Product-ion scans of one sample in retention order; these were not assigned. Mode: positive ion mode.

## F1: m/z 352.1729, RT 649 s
56.911 9
81.003 7
84.017 7
99.076 100
101.081 9
102.085 27
123.103 27
124.160 7
173.144 15
193.167 8
202.165 17
212.020 52
285.123 7
296.071 9

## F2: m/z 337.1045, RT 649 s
57.942 8
83.066 100
95.057 8
102.118 11
123.112 23
150.918 12
159.026 16
163.037 9
174.967 10
187.079 9
202.031 12
221.186 9
227.034 11
319.183 15

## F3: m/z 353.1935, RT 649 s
56.892 9
95.031 10
98.991 37
100.080 11
123.150 16
139.158 9
147.115 10
164.973 37
189.003 100
213.105 9
221.007 16
265.186 11
293.129 16
335.173 26

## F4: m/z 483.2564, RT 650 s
102.028 19
123.142 100
136.985 23
143.088 20
177.042 20
182.124 43
193.077 22
203.042 22
333.070 22
383.232 52
397.716 23
409.156 23
423.317 36
465.112 41

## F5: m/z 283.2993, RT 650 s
54.930 10
88.059 36
142.087 100

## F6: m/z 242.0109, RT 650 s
66.972 32
69.020 41
85.985 88
88.033 34
95.078 71
102.046 34
126.083 35
157.881 76
159.904 38
176.010 38
181.988 32
200.036 69
216.067 100
224.222 36

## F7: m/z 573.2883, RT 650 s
123.054 57
136.981 34
197.013 28
216.169 22
325.742 30
327.111 23
381.746 16
432.911 27
457.878 16
477.881 100
485.207 21
527.265 22
555.105 30
567.734 22

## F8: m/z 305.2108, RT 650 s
69.027 9
81.008 10
107.072 10
109.069 9
111.011 12
112.117 15
114.104 9
121.045 11
161.072 9
164.072 100
165.100 9
227.287 9
245.164 12
287.055 15

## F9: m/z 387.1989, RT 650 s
91.063 25
149.026 41
167.014 21
221.064 28
223.071 52
225.031 61
226.065 27
227.060 100
239.128 44
241.078 57
296.933 26
298.959 31
300.936 20
301.249 20

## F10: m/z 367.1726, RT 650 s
58.983 11
84.999 7
123.040 8
145.071 5
165.024 4
203.030 100
225.885 9
226.238 7
243.965 30
307.187 9
349.165 4

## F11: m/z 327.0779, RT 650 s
81.009 12
84.040 10
85.017 21
98.989 24
102.029 11
123.131 20
143.057 8
145.037 8
196.215 9
202.079 18
221.082 58
225.038 26
228.074 14
239.032 100

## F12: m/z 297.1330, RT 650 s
133.096 100
164.981 12
227.033 12

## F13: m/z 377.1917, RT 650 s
54.978 20
56.017 46
81.037 16
83.047 26
84.048 45
86.081 23
115.067 18
122.094 37
123.102 60
124.989 44
184.150 46
202.039 21
234.112 100
335.236 34

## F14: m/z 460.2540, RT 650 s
119.044 44
123.075 57
149.030 48
166.913 63
216.092 100
221.087 49
224.978 47
226.060 63
239.041 48
240.040 60
246.087 90
299.037 31
299.939 66
460.251 99

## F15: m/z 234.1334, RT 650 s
54.944 23
71.025 11
83.047 20
89.019 10
99.016 16
101.103 10
111.050 59
129.062 7
154.981 83
173.047 95
188.129 6
192.033 7
198.989 9
217.114 100

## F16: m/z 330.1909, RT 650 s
56.985 15
81.037 26
84.000 13
84.967 27
91.041 100
98.942 35
102.079 15
114.966 66
123.054 58
149.008 52
190.112 17
223.030 24
227.087 16
241.046 28

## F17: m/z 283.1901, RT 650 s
54.927 10
88.053 36
142.120 100

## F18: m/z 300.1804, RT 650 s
57.066 18
57.943 14
81.085 19
86.051 100
95.023 10
102.056 27
112.085 12
123.118 65
143.129 15
168.158 15
193.171 11
202.058 13
216.101 20
282.100 83

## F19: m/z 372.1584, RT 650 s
72.995 44
91.009 39
101.102 35
111.044 43
129.074 70
130.109 32
147.022 28
148.028 29
176.062 58
270.001 17
285.037 38
285.964 78
356.084 36
372.154 100

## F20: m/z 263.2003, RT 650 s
57.023 6
81.006 8
95.064 6
121.003 8
123.116 8
133.037 6
148.981 8
163.010 21
164.043 30
165.012 27
203.077 6
217.174 9
221.037 100
245.067 13

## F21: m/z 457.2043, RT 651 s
102.134 47
123.026 100
133.081 37
136.826 20
163.982 20
184.190 33
193.200 22
200.100 32
202.166 27
256.315 25
306.240 19
386.035 19
396.924 19
439.170 18

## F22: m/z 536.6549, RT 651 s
81.026 63
84.054 55
123.125 77
184.050 38
202.069 100
215.964 57
243.223 33
260.068 68
285.176 69
392.216 33
414.375 48
450.175 34
465.031 47
485.186 38

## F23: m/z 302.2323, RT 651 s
57.948 8
62.011 6
67.062 14
85.043 13
99.075 100
102.086 75
109.000 7
123.156 41
161.947 7
201.053 13
202.106 28
213.088 15
267.140 10
284.275 9

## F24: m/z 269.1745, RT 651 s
57.002 14
69.040 9
81.033 8
82.979 7
85.008 5
95.073 6
97.089 6
99.017 100
109.128 5
121.112 7
123.009 6
152.903 5
213.133 8
251.180 7

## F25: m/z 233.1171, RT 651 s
56.969 15
58.910 15
95.081 9
109.088 11
121.035 11
131.083 8
133.102 11
159.106 11
173.004 8
177.037 14
187.145 14
205.130 13
215.108 16
233.115 100

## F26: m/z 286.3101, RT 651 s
112.084 7
135.022 17
201.024 100

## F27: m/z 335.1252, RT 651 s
81.068 13
83.985 13
85.109 19
109.150 11
120.968 100
123.100 27
149.025 43
165.016 16
202.007 19
241.006 58
274.922 11
285.250 15
307.077 17
317.140 23

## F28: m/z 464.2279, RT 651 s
72.953 12
90.975 15
119.045 100
123.138 12
129.028 17
133.024 52
135.156 30
149.051 26
150.979 57
166.989 42
171.145 13
361.027 96
431.040 37
447.167 14

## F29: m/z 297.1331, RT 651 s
54.992 4
57.025 6
69.051 6
99.054 6
104.944 4
114.982 6
133.060 68
134.066 100
164.954 9
166.033 7
167.086 7
225.914 4
227.106 9
228.020 13

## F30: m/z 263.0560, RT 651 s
56.905 6
80.973 5
107.122 4
109.014 5
113.033 5
121.041 7
123.119 6
147.082 6
162.998 16
163.989 26
165.012 19
205.079 6
221.054 100
245.059 6

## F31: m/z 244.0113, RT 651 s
54.921 72
56.989 9
72.999 21
80.989 13
83.067 100
84.958 14
95.079 12
102.103 10
121.106 11
159.890 16
162.985 14
180.174 27
216.141 10
226.198 47

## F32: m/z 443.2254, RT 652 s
72.984 11
90.997 8
119.051 9
123.081 17
133.009 20
149.009 23
167.081 21
203.069 5
221.100 68
239.015 100
285.045 13
299.015 24
355.099 18
425.215 8

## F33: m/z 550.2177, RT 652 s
149.018 41
167.124 32
221.105 43
221.967 29
223.167 28
225.144 29
227.003 32
239.177 100
240.041 92
240.997 71
242.086 40
296.157 34
297.128 30
535.142 27

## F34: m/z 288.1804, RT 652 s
56.980 34
69.095 14
74.095 20
84.999 13
86.101 13
135.113 14
153.136 12
159.003 90
197.034 17
201.985 19
203.035 21
215.049 100
270.115 11
271.134 23

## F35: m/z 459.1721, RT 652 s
119.145 49
123.052 56
149.055 55
166.927 60
216.106 95
221.010 44
225.012 85
226.050 85
239.001 44
240.092 63
246.021 100
299.053 72
300.051 90
360.002 44

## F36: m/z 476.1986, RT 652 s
123.132 63
149.016 75
166.942 59
221.102 63
222.016 63
226.054 92
228.120 62
240.134 72
241.057 91
296.091 75
298.173 97
301.081 61
371.285 55
372.032 100

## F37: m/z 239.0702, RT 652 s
56.990 40
72.998 25
89.116 28
91.001 58
95.063 22
105.096 49
109.063 30
123.048 28
133.006 22
165.019 22
179.052 30
193.112 24
197.041 20
221.065 100

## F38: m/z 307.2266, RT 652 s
59.031 20
82.962 27
84.991 21
98.962 21
121.048 100
123.125 37
149.008 22
162.928 28
165.056 25
175.045 18
213.022 40
233.102 22
271.098 23
289.350 43

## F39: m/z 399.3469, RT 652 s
56.990 60
84.972 35
88.096 100
101.103 45
111.053 36
129.026 38
143.115 27
161.166 50
199.072 63
202.179 29
221.172 37
234.180 26
285.058 29
300.094 36

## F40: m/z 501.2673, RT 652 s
73.969 27
102.105 45
123.077 100
171.075 28
181.098 28
195.042 42
222.961 50
236.858 30
237.253 31
252.990 28
311.013 35
395.328 25
441.058 56
465.431 27

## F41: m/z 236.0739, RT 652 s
55.989 11
56.922 68
57.918 18
71.078 7
77.063 8
89.036 8
95.078 34
101.954 8
103.941 18
140.961 38
171.120 9
178.935 9
180.089 62
219.001 100

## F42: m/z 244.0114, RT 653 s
55.001 24
57.040 16
68.984 52
72.999 17
83.093 19
84.026 21
97.089 19
99.071 20
101.978 17
115.065 100
123.077 21
161.951 31
190.068 26
217.968 17

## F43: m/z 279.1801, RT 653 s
56.979 12
148.949 100

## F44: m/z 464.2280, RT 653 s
119.138 100
123.061 34
133.000 69
135.067 46
148.973 36
151.058 58
152.094 26
167.004 26
193.112 24
343.935 23
360.788 21
361.242 40
362.004 74
432.071 32

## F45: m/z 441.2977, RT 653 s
99.059 100
102.115 7
119.111 6
120.992 5
123.063 18
137.083 5
140.091 8
181.132 6
202.131 9
251.147 5
284.261 6
351.991 42
381.276 5
423.125 5

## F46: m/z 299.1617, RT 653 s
117.111 8
133.128 4
135.011 6
162.979 5
164.008 5
165.034 16
281.118 100

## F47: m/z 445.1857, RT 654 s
72.975 22
91.095 20
119.068 10
133.105 20
148.994 20
166.983 17
185.154 13
186.065 8
203.133 47
204.101 29
223.115 7
341.017 15
343.020 8
359.017 100

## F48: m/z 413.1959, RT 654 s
56.938 13
85.059 17
101.065 13
110.957 24
119.048 45
123.099 37
129.015 26
133.006 100
135.045 21
195.065 16
202.213 16
223.092 17
267.102 24
301.128 22

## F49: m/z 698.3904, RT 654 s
72.981 12
102.134 27
149.023 28
167.068 28
221.075 56
225.006 62
239.062 100
281.105 13
295.120 65
299.049 71
313.081 10
369.164 33
498.286 13
598.306 17

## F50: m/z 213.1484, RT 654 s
54.953 46
56.961 90
69.003 100
83.000 31
95.080 34
97.041 38
98.968 55
107.112 40
109.030 35
111.059 34
121.057 41
131.045 50
135.162 39
141.118 45

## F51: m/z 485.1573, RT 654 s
84.116 12
102.093 52
123.125 34
145.095 8
184.141 100
202.086 57
284.130 23
285.030 21
302.161 19
337.034 20
384.732 12
385.198 22
467.229 8
468.174 19

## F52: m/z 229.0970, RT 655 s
55.005 31
67.065 15
68.999 41
81.077 24
83.033 21
88.001 14
95.051 44
96.083 24
100.091 100
108.029 42
109.108 25
114.120 14
115.047 21
151.029 12

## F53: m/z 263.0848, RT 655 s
81.004 7
95.074 7
107.024 5
123.117 10
133.040 6
149.072 5
162.914 11
163.937 36
164.943 23
188.974 6
203.063 8
205.064 6
221.083 100
245.088 13

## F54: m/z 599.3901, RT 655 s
84.069 36
119.079 58
123.038 75
184.156 73
202.086 81
284.687 49
334.680 59
375.754 32
382.116 33
407.002 36
447.828 84
476.192 77
498.364 100
548.438 43

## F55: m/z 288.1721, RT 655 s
57.043 29
73.954 18
85.069 11
85.992 10
99.059 12
123.083 15
158.905 100
169.067 15
197.099 12
202.094 12
202.851 10
203.165 15
215.050 92
271.083 14

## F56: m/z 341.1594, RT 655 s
54.934 9
73.017 41
81.045 5
91.048 43
99.033 61
133.116 22
164.932 10
177.069 100
322.979 4
325.131 9

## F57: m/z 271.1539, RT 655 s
56.962 68
81.032 19
83.101 18
88.114 28
99.088 17
142.039 37
146.963 20
158.945 100
169.099 25
197.093 34
211.106 26
215.105 34
229.068 22
253.043 22

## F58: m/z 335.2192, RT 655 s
57.002 8
81.067 7
85.086 14
102.089 13
109.056 9
120.976 100
123.099 8
149.007 43
160.990 9
164.957 15
202.079 11
241.113 67
275.124 10
317.144 22

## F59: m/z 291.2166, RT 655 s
57.027 40
99.029 12
104.957 23
109.043 14
120.965 100
123.116 14
163.091 11
175.003 14
189.019 11
197.072 30
213.058 19
231.085 14
255.135 13
273.059 16

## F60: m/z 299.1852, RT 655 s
57.000 4
117.037 9
133.024 6
135.035 8
162.972 6
164.022 6
165.012 22
281.026 100

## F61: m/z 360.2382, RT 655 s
84.942 14
88.119 16
98.997 82
99.972 30
101.095 34
102.075 51
105.036 13
115.125 25
123.103 36
142.047 25
159.009 30
163.075 100
216.205 18
271.083 19

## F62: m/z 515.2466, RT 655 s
102.118 32
123.044 100
137.065 55
177.110 34
197.002 30
223.041 29
237.001 35
253.089 32
292.964 34
311.218 50
385.137 51
441.239 28
469.067 32
497.189 43

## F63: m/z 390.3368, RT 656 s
85.050 21
86.073 16
99.053 22
102.121 29
123.059 41
143.867 18
194.113 16
201.966 23
203.137 27
290.242 100
335.093 18
355.169 43
372.160 16
373.110 24

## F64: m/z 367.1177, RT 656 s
58.925 8
85.021 6
123.031 8
203.093 100
225.907 5
243.984 19
307.023 6

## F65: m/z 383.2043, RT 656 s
80.979 7
95.100 6
109.072 17
120.997 6
123.082 15
137.019 7
165.066 7
202.076 6
202.905 16
218.939 7
295.188 8
327.121 12
365.319 9
383.208 100

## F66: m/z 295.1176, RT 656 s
57.072 9
72.978 15
91.081 28
123.066 5
221.095 6
224.935 100
226.995 17
277.235 4

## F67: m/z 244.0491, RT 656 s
54.920 62
72.983 22
81.023 9
83.091 100
84.974 13
95.092 9
112.012 7
121.050 9
159.993 17
163.177 13
180.141 20
181.179 7
215.982 9
226.187 31

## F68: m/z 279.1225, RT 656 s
56.993 13
133.112 5
148.894 100
218.955 4

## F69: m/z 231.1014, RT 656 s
57.028 10
80.954 6
107.061 5
109.036 5
121.121 7
123.049 4
154.123 5
157.099 5
170.027 9
175.147 7
185.052 100
189.021 7
213.229 7
231.100 55

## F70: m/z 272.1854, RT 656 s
56.986 24
57.986 24
80.930 8
100.042 10
104.085 13
109.146 17
123.126 18
135.001 9
148.997 8
151.154 9
195.163 100
200.954 13
202.144 8
255.164 20

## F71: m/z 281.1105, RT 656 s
56.974 37
68.981 22
73.040 50
91.078 33
117.005 100
123.132 33
132.956 26
135.021 23
150.945 22
163.035 46
163.990 56
164.994 58
263.188 26
266.951 67

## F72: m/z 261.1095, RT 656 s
57.025 75
81.020 57
82.945 60
95.118 80
133.080 85
145.119 58
149.123 76
154.932 60
187.189 61
204.968 63
215.167 73
219.027 100
233.144 64
242.962 57

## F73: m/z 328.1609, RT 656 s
56.998 14
73.029 11
84.986 21
97.083 8
99.011 29
123.050 20
145.038 13
216.185 10
221.073 71
224.994 32
233.999 10
239.075 86
250.833 8
328.163 100

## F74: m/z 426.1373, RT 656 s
83.015 29
101.062 35
102.087 31
123.052 33
202.022 35
228.952 100
239.119 18
271.013 63
285.176 21
302.144 39
326.180 25
349.088 44
355.269 28
408.105 21

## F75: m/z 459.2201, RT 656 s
73.021 18
90.955 12
119.098 11
122.997 14
148.935 42
167.054 53
221.057 62
225.088 100
226.979 17
239.037 93
280.908 10
295.080 27
299.103 70
369.015 10

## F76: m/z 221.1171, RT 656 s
56.965 10
73.053 95
73.990 50
87.064 9
91.045 100
92.054 51
134.049 5
136.862 7
162.137 12
166.067 10
176.145 9
180.080 15
193.954 10
204.131 22

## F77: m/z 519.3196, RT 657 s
123.062 28
202.077 20
216.109 28
284.718 46
299.088 30
361.044 19
383.222 21
391.815 19
421.180 28
453.128 100
456.305 19
461.098 32
485.585 21
503.450 20

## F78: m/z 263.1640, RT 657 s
69.101 6
81.047 7
95.062 7
123.100 12
133.001 9
135.180 7
162.934 13
164.014 26
165.144 25
203.098 9
205.094 7
221.023 100
244.944 10
245.302 7

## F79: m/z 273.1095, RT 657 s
57.042 35
71.051 17
80.959 20
121.041 20
174.873 20
185.073 18
196.221 35
197.197 18
199.123 25
203.155 22
213.083 18
215.204 18
227.090 20
255.242 100

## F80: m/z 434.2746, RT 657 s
84.994 40
99.072 36
118.966 94
119.964 55
123.024 58
124.144 32
132.977 63
137.151 39
171.129 52
291.257 100
385.103 41
399.169 46
415.979 65
416.330 44

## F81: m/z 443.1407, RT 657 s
57.054 6
71.064 12
121.059 4
139.079 13
185.094 23
203.094 100

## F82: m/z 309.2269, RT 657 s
56.918 9
69.005 6
72.931 17
91.003 16
97.104 4
123.087 6
133.050 4
221.036 75
225.037 44
227.078 8
237.160 6
239.023 100

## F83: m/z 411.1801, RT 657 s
80.979 36
111.015 23
123.052 55
133.129 76
149.009 27
151.046 25
181.025 32
230.929 39
272.981 26
327.058 100
333.130 32
351.023 27
369.279 88
393.017 22

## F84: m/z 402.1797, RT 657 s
99.061 67
100.048 22
123.030 24
149.039 22
171.086 22
221.068 55
221.995 53
225.081 77
226.056 93
239.062 56
239.990 75
296.089 100
300.137 33
314.142 26

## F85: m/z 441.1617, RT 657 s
81.069 6
84.069 7
99.029 100
102.030 6
119.000 9
121.155 7
123.061 21
133.123 9
139.982 7
202.111 7
311.124 7
315.070 7
352.134 39
423.311 10

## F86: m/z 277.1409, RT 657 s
56.959 58
121.082 14
133.092 23
149.020 17
156.986 38
159.001 17
161.074 29
164.991 36
171.095 49
179.094 15
193.098 14
203.028 20
221.115 65
235.145 100

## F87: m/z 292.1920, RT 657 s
56.987 39
81.005 36
84.093 43
95.018 50
102.070 37
121.048 45
123.105 100
142.920 38
145.001 44
180.028 37
193.091 58
202.189 63
218.019 55
233.078 36

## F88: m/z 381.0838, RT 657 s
56.942 8
83.053 8
95.087 7
123.039 13
133.035 8
165.049 42
177.078 10
193.084 11
217.047 100
251.139 10
285.161 7
293.099 9
321.379 8
363.038 36

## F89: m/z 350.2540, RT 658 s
56.911 12
81.113 18
99.082 16
102.044 15
115.036 15
123.118 30
133.054 42
135.040 14
143.006 36
171.139 94
202.022 42
216.108 28
250.075 16
350.253 100

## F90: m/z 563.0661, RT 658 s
90.941 51
111.033 42
123.065 75
148.902 63
166.911 60
265.230 100
292.991 53
358.918 62
433.406 43
475.031 81
505.112 45
527.234 74
534.725 73
545.245 57

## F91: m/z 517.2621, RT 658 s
84.112 15
102.128 32
123.036 32
202.133 32
216.042 23
221.146 32
225.043 21
239.084 47
284.894 19
379.159 14
445.833 18
450.549 13
485.167 16
517.256 100

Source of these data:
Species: Homo sapiens
MS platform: Orbitrap Eclipse
Preparation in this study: NIST SRM 1950 plasma lipid extract, capillary nanoLC, nanoelectrospray, Orbitrap Eclipse; data-dependent MS/MS acquired in Orbitrap or linear ion trap.
Material: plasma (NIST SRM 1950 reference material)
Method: MS/MS in quadrupole linear ion trap
Study: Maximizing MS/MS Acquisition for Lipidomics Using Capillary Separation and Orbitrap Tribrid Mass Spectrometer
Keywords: lipidomics, nanoLC, tribrid instrument
